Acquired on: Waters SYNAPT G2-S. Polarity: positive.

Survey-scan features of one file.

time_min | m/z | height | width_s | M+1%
6.35 | 131.945 | 1.1e2 | 4 | -
6.35 | 98.963 | 1.0e2 | 6 | -
6.35 | 250.951 | 8.5e1 | 6 | -
6.36 | 245.135 | 2.5e2 | 6 | -
6.36 | 126.980 | 1.8e2 | 6 | -
6.36 | 220.930 | 9.3e1 | 3 | -
6.36 | 284.236 | 2.3e2 | 5 | -
6.36 | 172.128 | 2.1e2 | 3 | -
6.36 | 140.954 | 1.7e2 | 6 | -
6.36 | 99.961 | 9.9e1 | 7 | -
6.36 | 118.059 | 9.3e1 | 7 | -
6.37 | 214.917 | 3.0e2 | 5 | -
6.37 | 216.124 | 2.4e2 | 3 | -
6.37 | 118.080 | 1.6e2 | 5 | -
6.38 | 92.959 | 1.3e2 | 6 | -
6.39 | 158.094 | 1.9e2 | 5 | -
6.39 | 245.893 | 8.5e1 | 4 | -
6.40 | 126.965 | 3.5e2 | 2 | -
6.40 | 218.925 | 1.4e2 | 10 | -
6.40 | 124.950 | 1.1e2 | 6 | -
6.40 | 124.081 | 1.1e2 | 8 | -
6.41 | 141.978 | 3.1e2 | 3 | -
6.41 | 151.916 | 2.1e2 | 5 | -
6.42 | 197.126 | 3.2e2 | 2 | -
6.42 | 192.936 | 1.8e2 | 4 | -
6.42 | 195.115 | 1.0e2 | 4 | -
6.43 | 138.966 | 2.0e2 | 8 | -
6.43 | 88.975 | 1.4e2 | 5 | -
6.43 | 173.074 | 4.1e2 | 6 | -
6.43 | 137.958 | 3.5e2 | 7 | -
6.43 | 171.095 | 3.3e2 | 15 | -
6.43 | 184.881 | 1.8e2 | 7 | -
6.43 | 279.865 | 1.5e2 | 9 | -
6.43 | 166.953 | 1.4e2 | 5 | -
6.44 | 99.963 | 1.4e2 | 4 | -
6.44 | 144.987 | 1.2e2 | 6 | -
6.44 | 199.175 | 9.4e1 | 4 | -
6.45 | 219.052 | 3.7e2 | 19 | -
6.45 | 214.108 | 2.5e2 | 10 | -
6.46 | 183.107 | 4.1e2 | 4 | -
6.46 | 275.079 | 1.8e2 | 9 | -
6.46 | 177.125 | 1.4e2 | 12 | -
6.46 | 127.973 | 1.4e2 | 20 | -
6.46 | 136.926 | 1.1e2 | 10 | -
6.46 | 126.981 | 8.6e1 | 10 | -
6.48 | 257.097 | 2.9e2 | 7 | -
6.48 | 416.293 | 2.9e2 | 4 | -
6.48 | 170.973 | 2.2e2 | 16 | -
6.48 | 157.996 | 1.8e2 | 13 | -
6.48 | 236.935 | 1.5e2 | 12 | -
6.48 | 138.981 | 1.3e2 | 8 | -
6.48 | 349.188 | 1.2e2 | 7 | -
6.50 | 140.990 | 1.5e2 | 11 | -
6.51 | 131.944 | 2.7e2 | 9 | -
6.51 | 388.265 | 2.5e2 | 2 | -
6.51 | 114.959 | 1.7e2 | 5 | -
6.51 | 201.883 | 1.6e2 | 7 | -
6.51 | 134.937 | 6.4e1 | 7 | -
6.52 | 214.914 | 3.7e2 | 38 | -
6.52 | 184.989 | 1.3e2 | 13 | -
6.52 | 173.044 | 9.5e1 | 8 | -
6.53 | 89.933 | 2.8e2 | 9 | -
6.53 | 142.960 | 2.1e2 | 9 | -
6.53 | 115.958 | 1.1e2 | 20 | -
6.53 | 257.095 | 8.7e1 | 8 | -
6.57 | 161.007 | 3.4e2 | 8 | -
6.57 | 429.254 | 1.5e2 | 7 | -
6.57 | 317.049 | 8.5e1 | 14 | -
6.59 | 174.181 | 3.6e2 | 11 | -
6.59 | 199.147 | 2.9e2 | 16 | -
6.59 | 307.860 | 1.4e2 | 10 | -
6.59 | 172.972 | 1.4e2 | 16 | -
6.59 | 136.916 | 9.6e1 | 10 | -
6.60 | 143.954 | 9.7e1 | 11 | -
6.61 | 130.960 | 4.0e2 | 17 | -
6.61 | 156.037 | 3.4e2 | 7 | -
6.61 | 111.962 | 2.4e2 | 16 | -
6.61 | 195.119 | 1.2e2 | 10 | -
6.63 | 94.958 | 3.2e2 | 6 | -
6.63 | 229.103 | 1.2e2 | 11 | -
6.64 | 137.958 | 2.6e2 | 11 | -
6.64 | 208.940 | 1.8e2 | 15 | -
6.64 | 231.089 | 1.1e2 | 12 | -
6.64 | 140.088 | 8.7e1 | 13 | -
6.66 | 140.960 | 2.3e2 | 7 | -
6.66 | 99.963 | 2.2e2 | 12 | -
6.66 | 114.085 | 2.1e2 | 9 | -
6.66 | 172.127 | 1.4e2 | 10 | -
6.66 | 182.186 | 1.2e2 | 19 | -
6.66 | 302.080 | 1.2e2 | 15 | -
6.67 | 231.096 | 4.4e2 | 11 | -
6.67 | 135.038 | 8.7e1 | 11 | -
6.68 | 183.109 | 3.9e2 | 12 | -
6.68 | 163.033 | 1.7e2 | 19 | -
6.68 | 145.029 | 1.6e2 | 14 | -
6.68 | 124.949 | 1.5e2 | 27 | -
6.68 | 135.075 | 1.5e2 | 9 | -
6.68 | 95.966 | 1.2e2 | 17 | -
6.70 | 199.178 | 2.3e2 | 20 | -
6.72 | 332.014 | 3.7e2 | 6 | -
6.72 | 210.956 | 3.0e2 | 6 | -
6.72 | 219.055 | 1.6e2 | 8 | -
6.72 | 124.080 | 1.1e2 | 13 | -
6.74 | 323.023 | 4.0e2 | 6 | -
6.74 | 114.960 | 3.0e2 | 7 | -
6.74 | 453.218 | 2.2e2 | 5 | -
6.74 | 138.984 | 2.0e2 | 19 | -
6.74 | 126.980 | 1.7e2 | 8 | -
6.74 | 140.996 | 1.0e2 | 10 | -
6.78 | 222.957 | 1.3e2 | 11 | -
6.78 | 151.996 | 8.2e1 | 7 | -
6.79 | 149.017 | 3.2e2 | 10 | -
6.79 | 432.287 | 3.1e2 | 11 | -
6.79 | 275.147 | 1.9e2 | 21 | -
6.79 | 172.972 | 1.8e2 | 20 | -
6.80 | 161.091 | 2.6e2 | 14 | -
6.80 | 127.973 | 1.6e2 | 13 | -
6.82 | 112.949 | 3.7e2 | 15 | -
6.82 | 236.938 | 1.8e2 | 30 | -
6.82 | 118.059 | 1.5e2 | 6 | -
6.83 | 181.927 | 2.7e2 | 4 | -
6.83 | 229.103 | 1.9e2 | 6 | -
6.83 | 181.103 | 1.5e2 | 20 | -
6.83 | 135.075 | 1.4e2 | 12 | -
6.83 | 97.984 | 8.6e1 | 7 | -
6.83 | 119.079 | 7.5e1 | 5 | -
6.85 | 413.274 | 3.4e2 | 5 | -
6.85 | 312.326 | 1.1e2 | 12 | -
6.85 | 284.295 | 9.5e1 | 8 | -
6.86 | 103.949 | 3.1e2 | 5 | -
6.86 | 284.238 | 2.3e2 | 4 | -
6.86 | 218.113 | 2.0e2 | 6 | -
6.86 | 101.935 | 1.5e2 | 5 | -
6.86 | 192.938 | 1.4e2 | 10 | -
6.86 | 384.272 | 1.2e2 | 5 | -
6.86 | 172.130 | 8.8e1 | 5 | -
6.86 | 152.975 | 8.6e1 | 5 | -
6.88 | 229.137 | 3.1e2 | 10 | -
6.88 | 130.961 | 2.6e2 | 8 | -
6.88 | 157.078 | 4.1e2 | 38 | -
6.88 | 195.907 | 3.4e2 | 27 | -
6.88 | 170.091 | 2.0e2 | 5 | -
6.88 | 279.867 | 1.2e2 | 2 | -
6.88 | 148.034 | 1.1e2 | 6 | -
6.89 | 167.912 | 1.6e2 | 30 | -
6.89 | 209.113 | 7.3e1 | 6 | -
6.90 | 150.122 | 1.8e2 | 7 | -
6.92 | 230.886 | 2.6e2 | 3 | -
6.92 | 201.883 | 2.0e2 | 20 | -
6.92 | 124.081 | 1.3e2 | 9 | -
6.92 | 156.074 | 1.1e2 | 4 | -
6.93 | 231.117 | 2.3e2 | 8 | -
6.93 | 284.236 | 1.8e2 | 3 | -
6.93 | 281.099 | 1.6e2 | 12 | -
6.93 | 109.962 | 1.3e2 | 13 | -
6.94 | 140.955 | 1.3e2 | 11 | -
6.94 | 153.084 | 1.1e2 | 8 | -
6.94 | 293.111 | 8.4e1 | 7 | -
6.94 | 150.909 | 6.5e1 | 5 | -
6.94 | 245.135 | 3.8e2 | 8 | -
6.94 | 460.294 | 2.7e2 | 5 | -
6.94 | 497.253 | 2.5e2 | 5 | -
6.94 | 262.856 | 7.9e1 | 5 | -
6.95 | 413.271 | 3.6e2 | 4 | -
6.95 | 142.960 | 3.2e2 | 5 | -
6.95 | 219.895 | 1.7e2 | 6 | -
6.95 | 301.072 | 1.6e2 | 8 | -
6.95 | 92.960 | 1.4e2 | 14 | -
6.95 | 179.985 | 1.2e2 | 6 | -
6.95 | 125.102 | 7.2e1 | 6 | -
6.99 | 173.044 | 1.7e2 | 7 | -
6.99 | 127.973 | 1.3e2 | 16 | -
6.99 | 171.144 | 3.5e2 | 13 | -
6.99 | 157.997 | 1.6e2 | 15 | -
6.99 | 284.295 | 1.4e2 | 6 | -
7.01 | 219.054 | 2.7e2 | 4 | -
7.01 | 158.092 | 2.3e2 | 14 | -
7.02 | 192.945 | 3.3e2 | 5 | -
7.02 | 208.939 | 1.8e2 | 9 | -
7.02 | 181.102 | 1.2e2 | 9 | -
7.02 | 130.059 | 9.7e1 | 6 | -
7.03 | 334.225 | 2.5e2 | 4 | -
7.03 | 170.092 | 1.9e2 | 12 | -
7.03 | 209.977 | 1.6e2 | 4 | -
7.03 | 156.073 | 1.5e2 | 5 | -
7.03 | 114.085 | 1.5e2 | 12 | -
7.03 | 218.924 | 1.4e2 | 22 | -
7.03 | 105.027 | 8.8e1 | 4 | -
7.03 | 163.070 | 8.4e1 | 6 | -
7.04 | 199.089 | 3.7e2 | 4 | -
7.04 | 268.909 | 3.3e2 | 3 | -
7.04 | 393.217 | 8.2e1 | 8 | -
7.04 | 98.964 | 7.1e1 | 5 | -
7.05 | 219.051 | 3.2e2 | 15 | -
7.05 | 277.095 | 1.5e2 | 6 | -
7.05 | 192.933 | 9.5e1 | 3 | -
7.06 | 118.080 | 1.8e2 | 14 | -
7.06 | 112.961 | 1.2e2 | 5 | -
7.06 | 96.965 | 1.1e2 | 4 | -
7.07 | 229.139 | 3.0e2 | 6 | -
